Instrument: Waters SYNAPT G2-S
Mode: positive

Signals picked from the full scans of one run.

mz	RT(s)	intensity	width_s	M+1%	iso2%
181.169	553	1.6e2	33	-	-
536.163	553	1.5e2	16	-	-
835.242	554	2.6e2	8	-	-
832.224	555	2.6e2	13	-	-
180.903	555	1.8e2	16	-	-
378.856	555	1.6e2	27	-	-
687.198	556	3.1e2	6	-	-
237.152	556	2.1e2	14	-	-
459.198	556	1.8e2	13	-	-
170.079	557	2.4e2	13	-	-
175.133	557	1.4e2	27	-	-
148.087	557	1.4e2	21	-	-
136.061	558	2.4e2	9	-	-
762.222	558	1.5e2	24	-	-
124.024	558	1.4e2	11	-	-
335.337	559	1.8e2	13	-	-
356.877	559	1.3e2	22	-	-
256.117	562	3.1e2	17	-	-
355.071	562	1.6e2	15	-	-
374.846	562	1.4e2	10	-	-
835.231	563	2.7e2	15	-	-
348.328	563	2.6e2	16	-	-
332.884	564	1.9e2	18	-	-
250.038	564	1.8e2	13	-	-
438.842	565	2.0e2	14	-	-
380.857	565	1.6e2	7	-	-
833.255	565	1.5e2	7	-	-
194.117	566	3.4e2	59	-	-
486.506	566	2.6e2	8	-	-
324.926	566	2.2e2	48	-	-
320.294	566	1.8e2	14	-	-
752.233	566	1.8e2	6	-	-
236.927	566	1.8e2	24	-	-
150.111	566	1.4e2	13	-	-
166.087	566	1.3e2	17	-	-
416.856	567	4.2e2	11	-	-
438.834	567	2.2e2	9	-	-
326.376	567	2.0e2	24	-	-
362.883	567	1.6e2	25	-	-
253.151	567	1.5e2	8	-	-
318.917	568	3.0e2	28	-	-
401.119	568	2.7e2	20	-	-
420.894	568	1.8e2	9	-	-
318.317	568	1.4e2	11	-	-
213.241	568	1.3e2	8	-	-
760.205	569	2.6e2	8	-	-
340.899	569	2.2e2	55	-	-
103.956	569	1.3e2	21	-	-
416.860	570	4.0e2	8	-	-
364.967	570	2.3e2	13	-	-
311.164	570	1.6e2	10	-	-
362.372	571	2.9e2	4	-	-
157.067	571	1.6e2	14	-	-
318.920	573	3.0e2	6	-	-
256.927	573	2.6e2	17	-	-
139.122	573	1.7e2	7	-	-
374.342	573	1.5e2	10	-	-
176.964	573	1.5e2	15	-	-
376.355	574	2.2e2	8	-	-
176.961	574	1.7e2	19	-	-
273.168	574	1.5e2	22	-	-
150.113	574	1.4e2	8	-	-
258.278	575	2.1e2	27	-	-
299.111	575	1.9e2	11	-	-
180.104	575	1.7e2	10	-	-
199.180	575	1.5e2	43	-	-
526.428	575	1.4e2	7	-	-
480.833	575	1.3e2	16	-	-
182.987	576	4.0e2	32	-	-
761.219	576	3.0e2	26	-	-
133.064	576	2.2e2	5	-	-
336.892	577	2.9e2	16	-	-
234.909	577	2.2e2	6	-	-
186.020	577	1.9e2	22	-	-
256.079	577	1.6e2	16	-	-
687.191	578	1.5e2	24	-	-
486.506	579	2.7e2	4	-	-
751.235	579	2.7e2	7	-	-
230.141	579	1.5e2	12	-	-
515.543	579	1.5e2	13	-	-
158.950	580	4.0e2	29	-	-
835.236	580	2.6e2	13	-	-
250.038	580	2.0e2	21	-	-
184.060	580	1.3e2	8	-	-
833.238	581	4.9e2	20	-	-
241.268	582	2.3e2	9	-	-
125.070	583	1.8e2	12	-	-
832.243	585	3.6e2	16	-	-
181.167	585	1.7e2	11	-	-
764.640	585	1.6e2	29	-	-
693.176	586	1.8e2	24	-	-
268.299	587	3.4e2	6	-	-
459.474	587	2.4e2	9	-	-
165.113	587	2.2e2	36	-	-
103.955	587	1.4e2	12	-	-
612.178	588	2.0e2	21	-	-
376.355	588	1.4e2	9	-	-
103.075	589	1.4e2	42	-	-
170.081	590	2.6e2	14	-	-
155.070	590	1.5e2	8	-	-
